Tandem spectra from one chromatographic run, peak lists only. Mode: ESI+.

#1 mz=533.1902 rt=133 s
161.0957 12
175.1112 5
231.1736 27
382.1834 100
474.2639 3
533.1920 60

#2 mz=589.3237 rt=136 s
59.0631 12
311.2567 1
531.2714 1
587.4481 1
589.3267 100

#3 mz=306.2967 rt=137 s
57.0733 3
71.0882 2
89.0606 35
107.0705 100
219.1731 4
289.2737 70
306.3002 36

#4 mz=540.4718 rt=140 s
89.0604 12
133.0856 26
177.1110 13
221.1376 4
239.1481 3
283.1742 4
327.2008 100
523.4197 20

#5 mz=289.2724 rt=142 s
57.0713 4
59.0599 4
89.0610 11
93.0678 7
95.0863 9
107.0717 20
109.0981 5
170.0869 6
171.1423 9
186.0987 6
191.1786 11
206.0505 17
207.0608 3
229.1552 12
230.2187 21
233.1550 4
236.2061 23
244.1898 11
247.1110 15
253.1648 7
254.2194 46
271.2448 28
272.1463 23
272.1638 20
272.2138 11
272.2326 72
272.2738 24
289.2698 100

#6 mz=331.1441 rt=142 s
91.0554 14
92.0586 7
98.9838 6
119.0860 3
131.0866 3
149.0232 17
150.0264 12
176.9898 2
205.0954 12
206.0894 8
219.1163 2
220.1250 76
223.1478 3
225.0621 6
234.1410 3
235.1485 75
236.1197 5
237.1639 6
251.1438 7
253.0004 2
281.1103 5
282.2472 3
299.1220 5
313.1382 4
313.1572 2
314.1452 28
314.2769 5
331.1464 100

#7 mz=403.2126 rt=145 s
320.1863 4
321.2091 94
339.2203 2
343.1996 14
362.2352 10
403.2127 100

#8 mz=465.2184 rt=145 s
119.0841 7
129.0710 3
131.0863 8
145.0981 2
165.0588 4
195.1226 2
197.0673 4
205.1044 2
208.1238 5
209.1313 3
220.1218 27
220.1326 7
223.1508 17
225.0633 4
225.0773 4
235.1471 100
237.1615 24
281.1065 7
299.1226 6
313.1375 7
323.2174 3
331.1447 83
361.2024 17
403.2129 14
403.2591 4
405.2155 8
405.2351 4
465.2171 49

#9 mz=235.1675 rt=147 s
57.0715 4
57.0785 1
95.0898 1
179.1050 13
205.1003 12
219.1165 4
219.1365 2
220.1270 27
235.1695 100

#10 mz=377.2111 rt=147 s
214.9590 3
256.9636 27
294.1743 6
334.1698 8
336.1869 100
342.2322 2
354.1984 3

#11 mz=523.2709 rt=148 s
59.0635 9
88.1124 3
89.1120 2
184.0708 7
283.1680 35
322.0284 4
339.2327 100
403.2123 26
419.1626 4
459.4180 3
463.1357 8
463.1739 5
463.2059 7
463.2290 22
469.4078 5
482.2201 5
505.3158 4
505.4025 7
505.4312 10
506.1975 5
506.2188 22
523.2683 66

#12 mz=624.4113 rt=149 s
59.0633 19
184.0691 1
459.2199 1
503.3775 3
504.2915 2
504.3137 1
506.2770 1
506.3062 2
525.3611 1
525.3773 1
526.2755 6
562.3110 26
564.1732 1
564.3157 2
606.3992 18
607.2482 5
622.4440 3
624.4097 100

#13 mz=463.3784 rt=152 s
149.0960 4
163.1122 3
165.0905 30
177.0898 3
191.1042 3
205.1217 6
301.2163 4
331.2568 2
345.2747 6
399.3260 5
403.1989 4
403.2143 9
427.3546 100
428.3037 3
445.3647 25
463.3764 9

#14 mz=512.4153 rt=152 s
89.0608 5
133.0847 8
177.1116 5
184.0713 1
185.0831 1
186.0716 2
221.1356 1
239.1443 2
283.1743 1
327.1993 33
329.2740 2
341.1399 2
477.3826 1
495.3264 1
495.3697 3
495.3881 7
510.7982 5
512.4146 100

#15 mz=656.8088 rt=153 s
337.0229 3
393.0863 2
395.0923 2
525.1798 5
526.1813 4
527.1843 8
528.1853 2
581.2372 31
582.2452 11
583.2481 38
584.2482 14
616.1655 3
637.3030 82
638.3048 7
639.3098 100
640.3128 51
648.2915 3
654.3322 10
656.8049 18

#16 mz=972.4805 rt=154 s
581.2435 14
637.3037 100
638.3080 13
654.3303 29
655.3337 3
972.4752 23

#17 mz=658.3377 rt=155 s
396.0968 2
528.1934 4
529.1919 7
582.2460 4
583.2497 4
584.2465 9
585.2544 29
617.1783 14
637.3107 5
638.3060 11
639.3082 14
640.2921 3
640.3196 5
641.3151 100
641.4279 2
641.4456 3
655.3243 2
658.3309 38

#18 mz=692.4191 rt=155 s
119.0847 9
133.0663 3
279.1218 3
295.1107 2
407.2334 3
541.3195 4
545.2385 4
545.2640 5
563.2637 14
601.3203 3
619.3309 2
632.1616 2
632.1816 7
659.2863 12
660.2746 9
660.3060 4
675.3838 100
692.4139 65

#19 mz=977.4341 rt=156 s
638.3235 3
659.2853 100
660.2921 7
977.4319 83

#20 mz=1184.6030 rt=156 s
119.0851 3
397.2003 5
411.1811 3
531.2722 100
548.2977 12
637.3031 7
654.3303 2
1184.5941 45

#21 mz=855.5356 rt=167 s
325.2707 85
553.2567 100
618.1547 3
795.3046 3
855.5369 58

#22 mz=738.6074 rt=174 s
73.0652 7
102.1268 3
109.0988 1
133.0827 1
145.1212 18
217.1774 5
257.1711 5
289.2365 8
348.2469 1
361.2887 5
427.2607 1
427.2778 2
433.3560 1
505.4285 2
534.6837 1
577.4736 2
632.8221 2
637.3002 3
637.3625 5
676.3332 4
678.3058 3
721.3629 1
721.5691 10
721.6079 6
735.1127 1
738.6078 100

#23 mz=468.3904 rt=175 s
89.0610 6
133.0881 7
177.1148 3
239.1487 2
283.1743 45
295.3160 1
307.2389 1
407.2928 2
415.3204 1
433.3667 2
433.4146 2
450.3372 2
451.2144 2
451.3625 16
468.3967 100

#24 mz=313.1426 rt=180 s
65.0482 2
88.1144 3
91.0551 75
100.1083 6
121.0622 2
142.0832 4
145.0999 3
149.0223 100
184.1142 3
205.0862 37
239.0585 3
239.0737 3
239.1283 3
269.0366 2
271.1265 4
271.1660 4
295.2249 9
296.1842 5
296.2055 3
313.1444 69

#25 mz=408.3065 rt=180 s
81.0185 10
94.0288 5
136.0726 9
149.0225 100
151.0972 4
164.1058 11
167.0327 17
178.1174 5
195.1217 22
206.1368 5
206.1526 8
220.1730 7
221.1722 58
222.1856 12
248.1647 7
249.1619 4
250.1750 88
261.1496 8
266.1732 23
279.1624 14
334.3036 4
362.3055 10
367.2628 7
373.3057 3
391.2839 59
391.3461 25
406.2981 13
408.3059 89

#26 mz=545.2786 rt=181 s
165.0305 3
183.0417 14
229.0015 31
361.1026 2
379.1017 11
435.1682 100
545.2807 44

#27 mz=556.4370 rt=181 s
57.0712 1
88.1145 2
89.0580 3
89.0654 1
133.0840 6
159.0810 3
177.1103 3
223.0605 3
225.0692 1
266.9980 1
299.0739 1
357.0731 2
371.0948 1
371.2283 32
372.1014 2
373.0983 6
496.1874 1
538.2954 1
539.2560 5
539.2968 2
539.4162 8
556.4395 100

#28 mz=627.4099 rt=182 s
166.1010 2
219.1738 100
432.3954 4
433.3655 3
434.3802 7
505.1721 2
610.4011 12
627.4130 76

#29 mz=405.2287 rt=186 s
253.1465 2
323.2258 100
341.2305 3
345.2114 10
364.2524 19
388.1773 3
405.2310 85

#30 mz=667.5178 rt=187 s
309.2096 14
323.2254 55
341.2404 2
383.2483 7
607.4930 51
667.5159 100

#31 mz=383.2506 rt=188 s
323.2260 100
341.2375 4
383.2545 52

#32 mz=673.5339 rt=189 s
329.2425 100
367.2803 17
389.2639 6
613.4999 4
631.5072 2
673.5318 73

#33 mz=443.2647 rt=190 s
309.2105 44
323.2258 96
324.2294 3
341.2345 4
383.2481 31
443.2623 100

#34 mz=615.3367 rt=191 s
246.2323 1
281.2393 1
282.2591 1
317.2708 1
319.2134 1
330.2476 1
441.2136 1
459.9979 2
490.0447 1
490.0753 1
497.2749 6
520.1082 1
598.3526 1
615.3398 100

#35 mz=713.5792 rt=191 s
367.2807 66
368.2850 100
369.2872 62
653.5474 6
713.5782 25

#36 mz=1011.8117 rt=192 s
309.2104 5
383.2477 2
635.4900 3
653.4994 2
667.5140 100
727.5336 11
951.7814 2
1011.8094 98

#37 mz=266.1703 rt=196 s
59.0545 2
84.0857 1
95.0554 3
101.0597 4
111.0544 4
123.0545 2
139.0729 2
141.1060 2
165.0007 9
181.0201 7
224.1368 9
224.1556 2
231.1246 14
248.1541 2
249.1467 5
266.1731 100

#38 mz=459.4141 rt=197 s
74.1018 55
88.1142 19
123.1218 6
167.1428 3
399.2590 100
400.2519 5
459.4192 52

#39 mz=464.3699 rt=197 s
74.0984 100
84.0831 4
149.0176 12
171.1222 6
171.1391 20
207.0283 19
223.0671 12
341.0158 23
405.2243 7
423.2012 3
423.2636 13
429.0892 30
429.3893 64
435.3308 10
447.0934 28
447.2467 3
447.3258 14

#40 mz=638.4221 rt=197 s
59.0603 7
59.0681 7
165.0269 7
165.0334 6
297.1317 9
353.1843 40
354.1852 12
354.2016 20
405.2044 7
497.4221 12
526.1727 12
526.2018 12
526.2343 24
539.2650 4
581.2822 13
582.2455 28
582.2891 72
621.3078 28
621.3680 18
638.4276 100

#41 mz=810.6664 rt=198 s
145.1248 7
184.0715 20
217.1787 19
419.3092 11
433.3468 11
564.6705 10
649.5182 10
703.3669 11
810.6617 100

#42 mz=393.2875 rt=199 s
57.0734 4
71.0872 4
100.1149 2
113.1329 4
114.1365 2
121.0266 4
149.0226 100
150.0266 99
151.0276 61
167.0324 13
168.0366 13
169.0381 8
235.2085 6
250.0844 2
262.1516 3
263.1510 4
279.1574 2
280.1617 6
281.1652 15
297.9240 2
308.1887 2
333.2575 3
333.2848 4
352.3096 3
358.2837 4
376.2603 3

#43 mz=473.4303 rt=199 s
59.0634 11
88.0764 9
88.1132 100
413.2648 18
414.2662 8
456.3812 2
473.4290 100

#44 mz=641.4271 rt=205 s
111.0902 3
219.1737 100
641.4245 66

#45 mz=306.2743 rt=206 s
88.1123 24
97.0681 9
113.0612 40
171.1377 24
181.0626 4
185.9226 13
203.1410 17
215.1236 13
219.1741 59
222.1250 5
259.0158 15
271.1564 100
289.2086 10
289.2674 16
289.2775 5

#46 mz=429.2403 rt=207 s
88.1143 2
102.1288 2
137.0949 1
165.0903 12
177.1010 1
383.3308 3
388.1306 2
394.3660 3
412.3451 1
429.2367 100

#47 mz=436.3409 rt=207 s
71.0894 5
85.1053 5
88.1139 3
149.0231 55
167.0357 13
261.1475 3
279.1642 8
285.2808 4
293.1693 2
383.3295 4
391.2837 47
418.3728 9
419.3091 31
419.3657 27
436.3364 100

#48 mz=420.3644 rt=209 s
297.0079 2
313.0018 3
325.0389 4
385.3299 100
403.2410 3
403.3423 54

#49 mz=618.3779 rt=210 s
88.0792 1
88.1123 24
119.0872 1
441.3062 1
500.1430 1
500.1635 1
531.2725 3
558.1931 1
559.1676 8
577.2029 1
618.3763 100

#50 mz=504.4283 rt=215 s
59.0635 4
164.0843 4
165.0896 7
428.3638 100
446.3742 44
469.3484 6
504.4249 44

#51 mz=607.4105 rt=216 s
165.0900 60
165.1242 1
179.1044 3
217.1024 3
337.2125 1
429.3719 19
590.3748 2
607.4095 100

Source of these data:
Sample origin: Homo sapiens
Run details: material: postmortem serum; clinical group: control (non-SIDS death); method: positive mode
Project: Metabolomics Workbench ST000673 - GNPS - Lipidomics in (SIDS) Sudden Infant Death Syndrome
